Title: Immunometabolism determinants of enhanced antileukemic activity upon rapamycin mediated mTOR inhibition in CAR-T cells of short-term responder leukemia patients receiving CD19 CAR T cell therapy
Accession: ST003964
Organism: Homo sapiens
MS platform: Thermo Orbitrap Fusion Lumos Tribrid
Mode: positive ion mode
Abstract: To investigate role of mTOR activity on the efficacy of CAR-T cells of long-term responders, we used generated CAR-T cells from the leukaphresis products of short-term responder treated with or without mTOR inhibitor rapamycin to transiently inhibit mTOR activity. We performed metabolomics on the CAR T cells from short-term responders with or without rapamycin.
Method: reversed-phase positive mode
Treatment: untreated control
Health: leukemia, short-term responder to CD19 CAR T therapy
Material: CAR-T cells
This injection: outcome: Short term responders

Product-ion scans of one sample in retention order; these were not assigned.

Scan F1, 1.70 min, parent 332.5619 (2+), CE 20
• 97.0282=7
• 123.0550=100
• 124.0583=5
• 136.0615=46
• 225.9322=6
• 232.0826=9
• 243.9427=4
• 348.0697=7
• 428.0357=31
• 429.0384=4

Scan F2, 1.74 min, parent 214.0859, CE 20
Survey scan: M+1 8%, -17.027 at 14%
• 112.0137=8
• 113.0200=6
• 130.0243=9
• 131.0306=58
• 132.0368=100
• 133.0432=40
• 141.0147=4
• 142.0212=19
• 150.0475=8
• 151.0538=45
• 160.0318=33
• 179.0488=21

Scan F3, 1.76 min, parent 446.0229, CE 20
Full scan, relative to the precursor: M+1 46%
• 205.9807=65
• 206.9873=3
• 207.0217=4
• 207.0551=6
• 222.0429=7
• 223.9914=100
• 224.9949=4
• 235.0502=3
• 250.0378=4
• 251.0450=4
• 268.0481=3
• 268.9889=5
• 312.0378=8
• 313.0116=4
• 313.0451=10
• 341.0068=4
• 341.0398=4
• 356.0268=10
• 402.0322=15
• 429.0190=4

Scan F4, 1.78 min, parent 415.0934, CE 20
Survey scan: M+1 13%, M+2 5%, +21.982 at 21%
• 219.0412=100
• 220.0446=4

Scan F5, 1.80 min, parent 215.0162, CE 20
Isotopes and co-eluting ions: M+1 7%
• 66.9513=11
• 72.0806=18
• 76.0770=10
• 131.0309=13
• 132.0341=15
• 133.0402=63
• 134.0466=20
• 135.1564=11
• 143.0244=12
• 151.0526=16
• 152.0569=30
• 156.1787=9
• 161.0353=34
• 180.0513=15
• 210.8713=10
• 215.0157=100

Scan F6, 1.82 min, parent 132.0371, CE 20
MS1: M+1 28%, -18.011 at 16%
• 44.0240=14
• 45.0303=64
• 46.0365=23
• 68.9969=63
• 70.0032=100
• 72.9369=43
• 86.0598=8
• 86.0962=3
• 88.0137=5
• 89.0199=8
• 90.0547=4
• 90.9474=21
• 113.9634=30
• 130.0242=3

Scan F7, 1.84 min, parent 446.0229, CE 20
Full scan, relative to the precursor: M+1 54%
• 205.9807=67
• 207.0552=3
• 222.0425=6
• 223.9915=100
• 224.9946=4
• 268.9890=3
• 312.0380=9
• 313.0124=3
• 313.0452=5
• 338.0169=4
• 356.0275=11
• 402.0328=15
• 429.0199=3

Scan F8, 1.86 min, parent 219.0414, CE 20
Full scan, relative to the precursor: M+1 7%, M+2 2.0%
• 58.0469=2
• 62.9351=2
• 62.9883=2
• 93.1052=2
• 173.0355=4
• 181.9898=2
• 219.0412=100

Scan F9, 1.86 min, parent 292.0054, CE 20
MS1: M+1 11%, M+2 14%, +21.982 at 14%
• 79.0260=4
• 113.9635=66
• 113.9966=9
• 131.9740=8
• 134.9705=18
• 135.0040=24
• 152.9813=8
• 157.9867=11
• 162.9654=8
• 162.9987=26
• 178.9932=6
• 185.9815=17
• 186.0147=100
• 201.0034=42
• 201.9554=9
• 204.0259=9
• 206.9888=16
• 219.9667=6
• 230.0049=7

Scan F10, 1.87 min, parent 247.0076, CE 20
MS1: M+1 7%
• 73.9444=4
• 87.9906=25
• 106.0011=65
• 149.9910=61
• 151.9735=14
• 152.0065=20
• 161.9907=5
• 168.0014=8
• 170.0167=10
• 177.9858=15
• 180.0018=7
• 195.9967=6
• 196.0646=4
• 205.9806=72
• 220.9202=4
• 223.9913=100

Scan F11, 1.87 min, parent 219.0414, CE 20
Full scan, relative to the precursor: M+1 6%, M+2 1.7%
• 89.9468=67
• 136.0644=74
• 196.1394=74
• 196.9325=100

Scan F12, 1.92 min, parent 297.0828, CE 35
• 60.0729=8
• 73.0466=100
• 91.0571=85
• 116.0704=15
• 123.0793=9
• 169.0977=10
• 206.9109=10
• 225.0427=23
• 265.0194=27
• 266.9991=26
• 281.0509=56
• 283.0301=89

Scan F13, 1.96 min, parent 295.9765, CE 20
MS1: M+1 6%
• 73.9747=11
• 84.9700=10
• 106.0012=38
• 144.0829=13
• 149.9909=41
• 152.0067=18
• 162.1146=12
• 182.7917=13
• 195.0401=12
• 199.9169=13
• 205.9807=91
• 223.9916=100
• 278.9026=13

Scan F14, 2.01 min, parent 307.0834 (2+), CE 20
• 76.0392=16
• 84.0443=34
• 130.0497=100
• 177.0327=9
• 179.0484=8
• 209.0047=5
• 211.0203=5
• 231.0434=20
• 235.0205=10
• 242.5618=5
• 243.0433=12
• 257.0766=7
• 267.0539=7
• 269.5672=8
• 275.5670=19
• 290.0565=6
• 298.5700=13
• 307.0833=12
• 355.0736=49
• 356.0762=5
• 409.0843=7
• 484.1154=4

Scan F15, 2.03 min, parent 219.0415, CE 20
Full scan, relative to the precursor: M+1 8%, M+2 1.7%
• 63.9245=10
• 69.0696=14
• 80.0869=11
• 84.0442=13
• 95.0490=15
• 141.0002=14
• 156.9817=31
• 204.0679=9
• 219.0411=100

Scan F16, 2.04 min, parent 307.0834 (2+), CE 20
• 76.0392=14
• 84.0443=35
• 130.0498=100
• 131.0530=6
• 177.0328=10
• 179.0484=8
• 209.0048=5
• 211.0205=6
• 231.0435=20
• 235.0206=9
• 243.0434=12
• 257.0767=8
• 267.0539=6
• 269.5673=5
• 275.5672=14
• 276.0686=6
• 298.5702=10
• 299.0717=4
• 307.0834=8
• 355.0739=39
• 356.0766=7
• 409.0846=7

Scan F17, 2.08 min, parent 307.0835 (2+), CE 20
• 76.0390=16
• 84.0441=37
• 85.0474=5
• 130.0495=100
• 131.0528=18
• 177.0325=8
• 179.0481=12
• 231.0431=15
• 232.0462=6
• 235.0204=6
• 243.0431=8
• 244.0462=5
• 257.0764=5
• 270.0681=4
• 276.0682=14
• 276.5667=10
• 299.0714=9
• 299.5694=7
• 309.0938=11
• 355.0736=18
• 356.0762=19
• 357.0703=14

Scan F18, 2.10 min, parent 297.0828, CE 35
• 63.0143=8
• 67.0420=7
• 72.9824=7
• 73.0466=76
• 84.8725=8
• 90.9474=8
• 91.0571=91
• 109.1005=8
• 163.9326=8
• 225.0427=22
• 265.0199=15
• 266.9990=17
• 281.0508=43
• 283.0300=100

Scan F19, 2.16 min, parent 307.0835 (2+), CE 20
• 76.0392=15
• 84.0443=33
• 130.0497=100
• 177.0327=9
• 179.0484=5
• 209.0048=4
• 211.0203=6
• 231.0433=21
• 235.0205=9
• 242.5620=5
• 243.0433=13
• 257.0765=8
• 267.0538=6
• 269.5671=6
• 275.5670=19
• 290.0567=5
• 298.5699=15
• 307.0832=12
• 355.0735=46
• 356.0761=4
• 409.0840=7
• 484.1156=4

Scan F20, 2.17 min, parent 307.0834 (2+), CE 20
• 76.0392=15
• 84.0443=36
• 130.0497=100
• 131.0531=6
• 177.0327=11
• 179.0484=8
• 202.9965=7
• 209.0046=5
• 211.0203=5
• 231.0433=20
• 235.0204=10
• 242.5619=5
• 243.0433=12
• 257.0765=7
• 267.0538=6
• 269.5671=5
• 275.5670=16
• 298.5700=12
• 307.0833=9
• 355.0736=38
• 356.0763=7
• 409.0841=7

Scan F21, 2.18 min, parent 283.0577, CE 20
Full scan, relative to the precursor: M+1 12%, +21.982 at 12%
• 161.0057=36
• 178.9215=3
• 179.0164=100
• 196.9322=6
• 197.0269=32
• 265.0472=4
• 283.0575=6

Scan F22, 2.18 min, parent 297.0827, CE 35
• 61.0085=8
• 73.0466=90
• 91.0571=100
• 95.9404=8
• 137.9050=9
• 144.1402=9
• 145.9823=11
• 174.9826=9
• 184.9652=10
• 225.0428=20
• 251.9564=9
• 265.0191=12
• 266.9987=33
• 277.0814=9
• 281.0507=31
• 283.0302=96

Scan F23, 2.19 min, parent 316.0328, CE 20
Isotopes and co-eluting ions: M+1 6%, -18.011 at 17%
• 130.9743=4
• 148.9846=35
• 149.9912=5
• 176.9783=5
• 193.9808=35
• 210.9855=3
• 211.9913=100
• 256.9444=4
• 274.9549=5

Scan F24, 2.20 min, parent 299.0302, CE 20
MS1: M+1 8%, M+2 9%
• 105.0483=3
• 175.9718=24
• 176.9781=100
• 193.9824=14
• 194.9887=60
• 237.0294=10
• 280.0134=3
• 281.0197=9
• 281.0511=16
• 299.0301=6

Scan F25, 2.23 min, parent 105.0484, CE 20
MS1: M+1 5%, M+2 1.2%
• 45.0303=7
• 46.0365=3
• 48.0522=30
• 49.0584=8
• 57.0302=25
• 58.0365=26
• 76.0470=100
• 77.0533=32
• 94.0575=4
• 105.0481=13

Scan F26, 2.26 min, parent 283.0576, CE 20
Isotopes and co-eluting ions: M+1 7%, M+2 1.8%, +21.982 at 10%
• 161.0057=40
• 179.0163=100
• 196.9321=4
• 197.0269=32
• 283.0579=7

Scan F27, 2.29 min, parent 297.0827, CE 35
• 69.0697=8
• 73.0466=73
• 89.9037=8
• 91.0571=100
• 192.9886=7
• 225.0429=18
• 265.0193=18
• 266.9988=22
• 281.0508=39
• 283.0303=90

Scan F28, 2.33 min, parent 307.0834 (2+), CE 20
• 76.0390=15
• 84.0441=33
• 130.0495=100
• 177.0325=11
• 179.0482=6
• 209.0045=4
• 211.0200=5
• 231.0431=18
• 235.0203=9
• 242.5615=5
• 243.0432=12
• 257.0765=8
• 267.0535=5
• 269.5672=6
• 275.5667=23
• 276.0679=4
• 290.0561=5
• 298.5698=14
• 307.0829=9
• 355.0736=45
• 356.0765=4
• 409.0844=8

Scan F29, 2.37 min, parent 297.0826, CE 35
• 48.9222=7
• 51.0482=8
• 73.0466=70
• 91.0571=86
• 177.9542=7
• 199.8847=7
• 225.0423=18
• 255.2668=7
• 265.0201=15
• 266.9990=23
• 281.0506=50
• 283.0300=100

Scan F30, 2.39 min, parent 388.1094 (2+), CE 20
• 127.0386=11
• 130.0496=40
• 149.0445=16
• 223.0634=55
• 281.5669=17
• 297.0822=14
• 299.0619=15
• 305.5780=29
• 307.0831=23
• 313.0832=9
• 314.5829=22
• 332.5831=10
• 346.0881=94
• 346.5895=17
• 355.0719=25
• 361.0930=11
• 370.0985=89
• 370.5991=19
• 379.1039=100
• 379.6051=13
• 421.0841=13
• 484.1164=16
